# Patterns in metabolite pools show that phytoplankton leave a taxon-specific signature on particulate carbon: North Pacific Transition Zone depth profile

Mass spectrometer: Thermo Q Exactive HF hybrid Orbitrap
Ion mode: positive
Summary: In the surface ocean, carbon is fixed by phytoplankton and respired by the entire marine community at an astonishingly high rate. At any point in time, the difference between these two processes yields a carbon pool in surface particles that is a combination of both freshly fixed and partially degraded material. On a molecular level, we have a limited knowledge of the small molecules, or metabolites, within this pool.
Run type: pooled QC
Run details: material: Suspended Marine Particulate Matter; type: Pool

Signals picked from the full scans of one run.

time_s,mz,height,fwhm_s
983,308.091,6.7e4,10
983,716.847,4.6e4,90
986,168.596,2.1e5,22
986,482.965,8.8e4,90
986,307.679,3.1e4,10
986,166.050,3.0e4,296
992,176.128,3.3e4,24
993,213.094,6.1e4,24
993,717.909,4.1e4,68
996,84.045,4.2e4,154
997,721.803,3.5e4,59
998,151.050,3.0e4,386
999,601.853,6.1e4,98
999,161.063,5.2e4,20
1004,487.921,5.7e4,80
1005,486.859,9.6e4,89
1005,602.915,5.0e4,67
1006,301.959,7.1e4,172
1008,371.865,5.4e4,108
1010,297.003,3.0e4,103
1011,372.927,7.0e4,65
1012,606.809,4.3e4,57
1016,492.876,3.4e4,78
1018,421.908,3.4e4,101
1019,182.009,5.0e4,179
1019,377.882,4.7e4,90
1020,179.074,1.1e5,17
1020,412.892,9.3e4,80
1020,277.111,7.0e4,16
1020,285.964,4.9e4,35
1021,171.066,8.0e4,19
1021,99.045,5.5e4,16
1025,240.906,4.6e4,41
1029,442.869,4.5e4,38
1029,491.814,4.1e4,102
1033,156.991,8.6e4,70
1033,213.094,6.5e4,30
1036,169.094,6.1e4,21
1037,365.030,5.0e4,23
1037,267.062,4.4e4,28
1039,387.011,3.6e4,26
1041,63.064,1.7e5,410
1042,96.064,7.2e4,375
1042,127.062,3.5e4,327
1043,194.998,3.5e4,108
1043,193.002,8.0e4,92
1044,213.094,6.6e4,9
1045,178.986,8.6e4,109
1045,209.013,3.7e4,79
1047,207.018,8.0e4,98
1050,214.984,4.0e4,95
1050,180.982,3.4e4,70
1053,141.984,3.4e4,86
1054,341.104,8.4e4,52
1054,357.099,6.4e4,161
1054,284.197,3.3e4,78
1055,269.035,8.5e4,209
1059,181.014,4.8e4,92
1060,518.181,3.6e4,14
1060,139.988,8.6e4,99
1063,517.178,1.6e5,13
1063,539.160,6.7e4,14
1063,153.091,3.3e4,564
1065,213.094,5.4e4,9
1068,164.971,3.6e4,107
1073,127.098,4.3e4,21
1074,257.153,1.3e5,174
1074,393.036,3.5e4,18
1075,512.986,3.4e4,23
1075,219.109,3.2e4,16
1075,430.983,3.1e4,20
1076,158.092,8.9e4,21
1076,415.018,3.7e4,24
1077,116.071,1.0e5,36
1077,386.207,5.7e4,22
1077,352.060,3.8e4,26
1078,295.068,1.6e5,21
1078,130.098,1.2e5,23
1078,197.101,1.0e5,21
1078,176.116,9.4e4,21
1078,152.047,6.4e4,528
1078,317.050,4.6e4,20
1078,219.083,3.1e4,22
1079,273.148,1.0e5,143
1082,148.061,6.8e4,188
1083,423.183,3.3e4,153
1090,213.094,5.4e4,6
1099,183.965,1.9e5,186
1099,158.913,4.2e4,85
1102,120.091,3.6e4,356
1112,213.094,6.0e4,8
1118,239.128,3.5e4,604
1119,473.976,6.9e4,135
1119,264.884,3.7e4,142
1119,398.801,3.1e4,30
1120,467.959,4.3e4,162
1120,119.069,3.3e4,353
1121,417.847,9.5e4,162
1121,442.869,3.8e4,193
1122,389.036,4.6e4,147
1122,144.934,3.1e4,166
1124,151.012,3.1e4,209
1125,382.837,1.1e5,147
1125,316.952,3.5e4,67
1128,317.924,3.3e4,86
1128,395.875,3.1e4,66
1132,322.848,3.4e4,248
1133,297.898,8.7e4,166
1135,324.846,4.9e4,249
1136,166.015,4.2e4,177
1137,319.880,8.6e4,108
1138,354.026,1.4e5,109
1138,218.975,1.2e5,174
1138,278.862,4.7e4,173
1138,398.802,3.6e4,29
1139,338.924,1.5e5,168
1140,439.829,4.3e4,94
1141,236.985,3.2e4,109
1149,341.861,6.5e4,76
1150,315.959,3.0e4,111
1151,221.898,5.7e4,257
1152,239.923,1.9e5,121
1156,281.983,5.9e4,86
1158,369.991,4.3e4,68
1158,340.827,4.0e4,39
1159,219.899,6.3e4,261
1160,444.867,3.6e4,169
1162,404.819,5.2e4,19
1162,325.897,5.5e4,12
1163,284.870,1.9e5,19
1163,360.906,7.6e4,76
1163,274.960,7.4e4,12
1163,323.941,3.6e4,10
1163,376.008,3.3e4,92
1164,279.915,7.9e4,10
1165,382.888,3.6e4,15
1165,391.973,3.3e4,43
1165,461.811,3.3e4,11
1166,306.852,6.9e4,19
1168,313.996,3.8e4,174
1168,646.221,3.0e4,15
1172,238.889,9.9e4,175
1175,188.948,3.1e4,276
1176,186.953,6.8e4,273
1182,218.984,6.5e4,141
1183,208.934,6.7e4,127
1183,339.870,4.2e4,111
1187,198.011,3.2e4,115
1188,200.968,4.3e4,28
1188,297.049,3.0e4,121
1189,304.860,7.1e4,160
1196,235.081,5.6e4,261
1197,211.097,4.0e4,372
1201,213.094,4.1e4,15
1203,337.899,4.8e4,12
1207,213.094,3.9e4,5
1208,217.950,7.2e4,136
1222,60.056,1.9e5,97
1222,398.994,4.0e4,236
1225,214.100,7.2e4,46
1227,428.276,5.6e4,302
1228,306.953,3.4e4,131
1231,230.917,5.7e4,131
1234,181.048,3.3e4,158
1235,291.069,9.9e4,138
1236,236.073,4.7e4,236
1241,181.026,3.7e4,132
1241,304.937,1.2e5,133
1241,277.924,4.3e4,95
1241,259.148,3.9e4,117
1247,142.948,1.1e5,149
1247,159.044,3.1e4,141
1249,290.035,1.2e5,136
1250,211.952,5.6e4,132
1250,305.919,3.4e4,68
1252,214.100,7.3e4,16
1252,171.960,6.9e4,130
1252,303.903,4.9e4,136
1256,96.958,1.2e5,140
1258,212.986,8.8e4,138
1259,239.932,6.5e4,136
1259,238.898,4.9e4,130
1263,149.014,6.6e4,244
1265,368.841,3.5e4,94
1267,236.897,9.9e4,126
1267,214.100,6.4e4,19
1267,179.010,5.1e4,141
1269,262.888,6.3e4,4
1271,294.952,3.7e4,139
1277,356.006,1.0e5,133
1279,170.925,3.0e4,100
1286,302.869,4.8e4,92
1287,256.059,8.6e4,146
1287,104.082,6.0e4,38
1287,180.940,3.0e4,118
1289,86.909,3.1e4,45
1290,395.999,5.0e4,106
1291,213.094,3.8e4,36
1292,84.912,7.9e4,42
1293,343.896,5.3e4,100
1294,177.977,3.7e4,116
1296,260.880,4.2e4,57
1304,219.930,3.4e4,26
1308,340.041,3.1e4,61
1309,171.102,3.0e4,284
1317,155.107,3.3e4,592
